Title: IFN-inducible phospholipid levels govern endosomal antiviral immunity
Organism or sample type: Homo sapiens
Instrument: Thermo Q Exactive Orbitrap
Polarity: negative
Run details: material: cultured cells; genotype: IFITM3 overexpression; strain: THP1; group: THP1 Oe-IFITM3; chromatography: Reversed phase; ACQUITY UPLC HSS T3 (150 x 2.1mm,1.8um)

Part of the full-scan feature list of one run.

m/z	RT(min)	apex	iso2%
505.1421	4.83	1.5e4	-
178.8586	4.83	1.4e4	-
176.8586	4.83	1.3e4	-
170.8329	4.83	1.3e4	-
524.1132	4.83	1.3e4	-
315.2548	4.83	1.2e4	-
182.8614	4.83	1.2e4	-
523.1151	4.83	1.2e4	-
183.1390	4.83	1.2e4	-
464.1286	4.83	1.1e4	-
258.9018	4.83	1.0e4	-
285.2083	4.83	9.5e3	-
635.3268	4.83	9.3e3	-
310.2402	4.83	9.2e3	-
182.8566	4.83	9.2e3	-
377.1629	4.83	8.9e3	-
237.8721	4.83	8.8e3	-
150.8890	4.83	8.6e3	-
179.8601	4.83	8.1e3	-
429.1922	4.83	7.6e3	-
227.2081	4.83	7.4e3	-
193.0870	4.83	7.4e3	-
467.1120	4.83	7.4e3	-
239.9137	4.83	7.1e3	-
210.8487	4.83	7.0e3	-
201.0210	4.83	6.9e3	-
243.1612	4.83	6.8e3	-
181.0869	4.83	6.4e3	-
253.1451	4.83	6.3e3	-
453.1168	4.83	5.7e3	-
208.8490	4.83	5.7e3	-
163.0396	4.83	5.7e3	-
152.0824	4.83	5.4e3	-
225.1138	4.83	5.2e3	-
177.8597	4.85	2.0e4	-
349.1315	4.85	1.5e4	-
277.1856	4.85	1.2e4	-
305.1413	4.85	1.2e4	-
212.8498	4.85	1.1e4	-
237.9173	4.85	1.1e4	-
201.8591	4.85	1.0e4	-
459.2038	4.85	9.2e3	-
315.8956	4.85	9.0e3	-
239.0678	4.85	9.0e3	-
209.8500	4.85	8.6e3	-
281.2134	4.85	7.5e3	-
180.8557	4.85	7.3e3	-
158.9713	4.85	6.7e3	-
206.8511	4.85	6.4e3	-
168.8359	4.85	6.2e3	-
214.1533	4.85	6.1e3	-
202.9830	4.85	6.0e3	-
172.8300	4.85	5.8e3	-
222.1502	4.85	5.5e3	-
179.8566	4.85	5.1e3	-
731.3734	4.85	4.9e3	-
211.0635	4.85	4.3e3	-
309.1468	4.88	4.6e3	-
276.9420	4.90	4.4e3	-
150.0668	4.91	2.6e4	-
164.0826	4.91	1.6e4	-
319.2291	4.91	6.9e3	-
307.0791	4.91	6.7e3	-
203.0939	4.91	4.9e3	-
208.1095	4.91	4.6e3	-
379.1939	4.91	4.3e3	-
192.1144	4.93	4.8e3	-
160.9764	4.93	4.4e3	-
269.0140	4.94	4.7e3	-
276.9929	4.94	4.7e3	-
300.1534	4.97	1.2e4	-
246.9820	4.97	7.2e3	-
282.9589	4.97	6.8e3	-
398.2353	4.97	1.6e4	-
358.2072	4.98	1.1e4	-
179.7155	4.98	6.5e3	-
399.9814	4.98	4.9e3	-
207.1394	4.99	8.2e3	-
382.1322	5.00	2.5e4	-
351.2190	5.00	5.4e3	-
181.9471	5.00	4.4e3	-
183.0116	5.02	9.4e3	-
255.2477	5.02	5.6e3	-
216.1246	5.02	4.8e3	-
1365.9771	5.02	4.6e3	-
299.0821	5.03	7.7e3	-
371.9501	5.03	4.6e3	-
194.0824	5.04	1.7e4	-
509.2985	5.04	9.8e3	-
212.1044	5.04	4.8e3	-
385.9658	5.04	4.6e3	-
321.1755	5.05	1.6e4	-
569.3203	5.05	1.2e4	-
365.1418	5.05	1.1e4	-
555.3048	5.05	8.4e3	-
355.1131	5.05	6.8e3	-
242.1848	5.05	4.3e3	-
445.2016	5.07	4.1e4	-
431.1854	5.07	2.7e4	-
448.1762	5.07	1.8e4	-
421.1570	5.07	1.5e4	-
423.1539	5.07	4.6e3	-
617.2755	5.08	6.2e3	-
220.9964	5.08	6.1e3	-
197.1548	5.09	4.8e4	-
293.2138	5.10	8.2e3	-
237.9511	5.10	4.7e3	-
165.1030	5.10	4.4e3	-
359.2932	5.14	1.8e4	-
345.2773	5.14	1.1e4	-
270.2167	5.16	1.2e4	-
222.1254	5.16	4.4e3	-
284.2244	5.17	6.4e3	-
342.1301	5.17	4.5e3	-
370.9522	5.20	4.6e3	-
242.1847	5.21	5.0e3	-
150.0668	5.22	2.0e4	-
355.2505	5.24	5.0e3	-
325.3125	5.24	4.6e3	-
315.1977	5.24	5.2e3	-
236.1413	5.25	5.2e3	-
248.1412	5.26	5.3e3	-
157.0979	5.26	5.0e3	-
509.2983	5.26	4.6e3	-
569.3204	5.27	2.5e4	-
555.3049	5.27	1.3e4	-
295.2291	5.28	2.2e4	-
293.2136	5.28	8.0e3	-
200.1375	5.28	4.5e3	-
202.0987	5.30	4.9e3	-
430.8724	5.31	4.9e3	-
373.0120	5.35	5.1e3	-
298.2401	5.36	2.2e4	-
337.2072	5.36	1.6e4	-
564.1322	5.36	4.7e3	-
428.8754	5.36	4.5e3	-
394.1533	5.37	2.6e4	-
391.1789	5.37	1.3e4	-
377.1631	5.37	9.1e3	-
164.3173	5.37	7.3e3	-
323.1699	5.38	4.0e4	-
150.0668	5.38	2.0e4	-
229.1098	5.38	5.0e3	-
501.1367	5.39	9.9e3	-
275.1700	5.40	1.2e4	-
255.2199	5.40	6.8e3	-
237.1867	5.41	5.4e3	-
222.1140	5.41	4.9e3	-
201.8592	5.42	5.9e3	-
272.2326	5.44	7.1e3	-
324.1734	5.45	1.1e4	-
327.2556	5.45	7.8e3	-
487.1328	5.46	5.8e3	-
150.0667	5.47	1.8e4	-
257.2132	5.47	1.2e4	-
249.1504	5.47	4.6e3	-
228.1692	5.47	4.4e3	-
221.0824	5.48	4.3e3	-
159.9753	5.49	2.6e4	-
212.8498	5.49	6.7e3	-
255.2231	5.49	5.0e3	-
469.1597	5.50	7.9e3	-
311.7407	5.50	6.7e3	-
258.9018	5.50	6.0e3	-
433.1660	5.50	4.9e3	-
276.9930	5.50	4.5e3	-
311.1459	5.51	1.0e4	-
371.1257	5.51	8.8e3	-
557.1800	5.51	5.9e3	-
165.0190	5.51	5.5e3	-
570.1345	5.51	5.4e3	-
551.1629	5.51	5.0e3	-
184.0979	5.51	4.3e3	-
475.1769	5.52	1.2e4	-
409.1475	5.52	8.3e3	-
222.1253	5.52	6.1e3	-
569.1364	5.52	5.8e3	-
190.8593	5.52	4.8e3	-
214.1534	5.52	4.8e3	-
158.9782	5.52	4.4e3	-
619.2914	5.53	1.0e4	-
431.1294	5.53	8.2e3	-
461.1604	5.53	7.0e3	-
160.9116	5.53	5.5e3	-
453.1819	5.53	5.1e3	-
182.8615	5.53	5.0e3	-
423.1842	5.53	4.5e3	-
556.1180	5.53	4.5e3	-
379.1577	5.54	4.7e4	-
150.0668	5.54	1.7e4	-
393.2096	5.54	1.6e4	-
645.3293	5.54	1.3e4	-
291.2011	5.54	9.3e3	-
488.1309	5.54	6.8e3	-
478.1513	5.54	6.5e3	-
623.3470	5.54	5.9e3	-
412.1219	5.54	5.8e3	-
474.1153	5.54	4.8e3	-
475.2139	5.54	4.8e3	-
481.1258	5.54	4.7e3	-
229.1097	5.54	4.5e3	-
370.1319	5.54	4.4e3	-
411.0955	5.55	1.4e4	-
321.2116	5.55	9.4e3	-
455.1440	5.55	6.5e3	-
395.1527	5.55	5.7e3	-
179.0825	5.55	5.1e3	-
192.9587	5.55	5.1e3	-
203.0938	5.55	4.3e3	-
396.1477	5.56	8.9e4	5
393.1735	5.56	6.1e4	-
162.0342	5.56	2.6e4	-
183.0114	5.56	2.6e4	-
451.0883	5.56	1.2e4	-
321.2446	5.56	4.6e3	-
436.1404	5.56	4.3e3	-
369.1286	5.57	2.0e4	-
194.0823	5.57	1.8e4	-
311.1402	5.57	6.3e3	-
255.1360	5.57	5.8e3	-
395.1314	5.57	4.8e3	-
311.1550	5.58	2.6e4	-
192.9114	5.58	4.5e3	-
165.1030	5.60	4.7e3	-
431.2456	5.61	2.6e4	-
569.3199	5.61	6.8e3	-
379.1907	5.61	5.5e3	-
168.8360	5.61	5.3e3	-
438.1798	5.63	1.2e4	-
435.2050	5.63	9.6e3	-
555.3046	5.63	7.5e3	-
161.9353	5.63	6.2e3	-
387.0277	5.63	5.6e3	-
243.9001	5.63	4.4e3	-
289.9468	5.64	4.9e3	-
509.2988	5.65	2.3e4	-
481.2592	5.68	6.7e3	-
314.9700	5.69	4.4e3	-
223.1709	5.70	7.7e3	-
713.1847	5.70	5.7e3	-
319.2292	5.71	6.2e3	-
321.2449	5.71	5.4e3	-
295.2291	5.72	4.4e4	-
619.2917	5.72	1.6e4	-
313.0800	5.73	3.9e4	12
297.0484	5.73	1.7e4	-
162.0670	5.73	5.1e3	-
384.9680	5.73	4.8e3	-
1465.9722	5.73	4.3e3	-
482.2064	5.77	7.8e3	-
265.2185	5.77	5.0e3	-
479.2318	5.77	4.3e3	-
150.0667	5.78	1.7e4	-
223.0204	5.78	5.8e3	-
443.3184	5.78	4.9e3	-
595.2921	5.78	4.3e3	-
370.9522	5.79	4.8e3	-
403.1292	5.81	4.6e3	-
507.2751	5.83	4.9e3	-
351.2227	5.84	2.4e4	-
211.1707	5.84	1.3e4	-
555.2750	5.84	7.6e3	-
543.1837	5.84	4.4e3	-
388.1572	5.85	7.9e3	-
391.0226	5.86	5.2e3	-
211.0980	5.86	4.7e3	-
385.9660	5.86	4.3e3	-
485.2812	5.89	9.7e4	-
533.2909	5.89	1.3e4	-
319.2292	5.89	6.0e3	-
321.2449	5.90	7.3e3	-
285.2448	5.91	5.2e3	-
255.0888	5.91	4.3e3	-
529.3075	5.92	5.4e4	-
509.3288	5.93	5.0e3	-
573.3341	5.94	3.1e4	-
335.1914	5.95	2.1e4	-
617.3601	5.95	1.6e4	-
705.4127	5.95	6.1e3	-
323.1912	5.96	4.4e4	-
661.3871	5.96	1.1e4	-
351.2226	5.96	9.0e3	-
195.1140	5.98	4.3e3	-
208.1095	5.99	4.7e3	-
387.0280	5.99	4.5e3	-
384.9679	5.99	4.4e3	-
378.1584	6.00	3.7e4	-
375.1838	6.00	1.3e4	-
299.2242	6.00	8.7e3	-
361.1684	6.00	7.5e3	-
185.5161	6.00	5.6e3	-
351.1392	6.00	5.1e3	-
491.3614	6.00	4.8e3	-
249.0786	6.01	5.2e3	-
507.2752	6.03	9.7e3	-
543.3199	6.03	6.7e3	-
247.1712	6.03	5.8e3	-
1465.9703	6.03	5.5e3	-
299.0971	6.03	5.1e3	-
150.0668	6.04	2.4e4	-
186.1580	6.04	6.1e3	-
557.3354	6.04	5.4e3	-
176.9302	6.04	5.2e3	-
239.8720	6.04	4.5e3	-
338.1892	6.05	8.8e3	-
193.0871	6.05	4.4e3	-
159.9753	6.07	3.1e4	-
405.2065	6.07	7.2e3	-
450.1560	6.07	5.7e3	-
216.1245	6.07	5.3e3	-
241.1202	6.07	4.5e3	-
429.3352	6.08	8.8e4	-
415.3196	6.08	7.0e4	-
325.1699	6.08	2.7e4	-
200.8590	6.08	2.5e4	-
489.2290	6.08	6.4e3	-
317.8914	6.08	5.8e3	-
265.2182	6.08	5.0e3	-
426.1137	6.08	4.9e3	-
475.2008	6.08	4.6e3	-
271.2291	6.09	6.7e4	-
411.1671	6.09	2.5e4	-
498.2646	6.09	1.3e4	-
553.1795	6.09	6.3e3	-
210.8491	6.09	5.1e3	-
565.1786	6.09	5.1e3	-
584.1506	6.09	5.0e3	-
295.1386	6.09	4.8e3	-
188.0830	6.09	4.6e3	-
222.1253	6.09	4.4e3	-
407.1891	6.11	7.0e4	-
337.1859	6.11	3.5e4	-
383.1448	6.11	2.5e4	-
347.2451	6.11	2.3e4	-
383.2225	6.11	1.3e4	-
347.2610	6.11	1.2e4	-
465.1039	6.11	1.1e4	-
243.9001	6.11	1.1e4	-
190.8593	6.11	8.0e3	-
258.9017	6.11	6.4e3	-
409.1473	6.11	6.3e3	-
465.1477	6.11	6.2e3	-
495.1416	6.11	5.4e3	-
507.1503	6.11	5.3e3	-
393.1736	6.12	6.7e4	-
183.0117	6.12	2.9e4	-
673.3611	6.12	1.5e4	-
489.1924	6.12	1.3e4	-
170.8330	6.12	1.2e4	-
325.7952	6.12	9.3e3	-
409.1684	6.12	9.0e3	-
426.1377	6.12	6.9e3	-
192.8564	6.12	6.3e3	-
445.1455	6.12	5.9e3	-
468.1220	6.12	5.7e3	-
425.1117	6.13	1.6e4	-
651.3788	6.13	1.1e4	-
385.1416	6.13	8.4e3	-
381.1149	6.13	8.1e3	-
423.1631	6.13	8.0e3	-
501.1488	6.13	7.2e3	-
492.1671	6.13	6.5e3	-
324.5738	6.13	6.0e3	-
488.1306	6.13	5.7e3	-
469.1595	6.13	5.5e3	-
709.4312	6.13	4.8e3	-
437.1997	6.13	4.6e3	-
666.0628	6.14	2.4e4	-
168.8360	6.14	6.9e3	-
487.1328	6.14	5.7e3	-
217.8787	6.14	5.6e3	-
201.8592	6.14	5.4e3	-
172.8301	6.14	5.3e3	-
209.0046	6.14	5.1e3	-
268.2374	6.14	4.9e3	-
182.8615	6.14	4.7e3	-
345.2452	6.16	6.5e3	-
179.0825	6.16	5.2e3	-
311.1884	6.16	4.7e3	-
335.1913	6.16	4.6e3	-
475.1767	6.17	1.2e4	-
483.1754	6.17	8.0e3	-
279.1647	6.17	4.9e3	-
583.1525	6.17	4.7e3	-
341.2710	6.18	8.0e3	-
502.1464	6.18	7.9e3	-
621.3069	6.18	7.3e3	-
325.1250	6.18	5.4e3	-
412.1590	6.18	4.8e3	-
172.0977	6.18	4.3e3	-
217.1098	6.19	4.8e3	-
323.2603	6.19	4.3e3	-
166.0983	6.20	5.7e3	-
465.1295	6.20	5.2e3	-
157.9006	6.21	5.9e3	-
196.9020	6.21	5.0e3	-
311.1365	6.21	4.9e3	-
367.2175	6.22	3.4e4	-
416.0237	6.22	5.0e3	-
242.8736	6.22	4.5e3	-
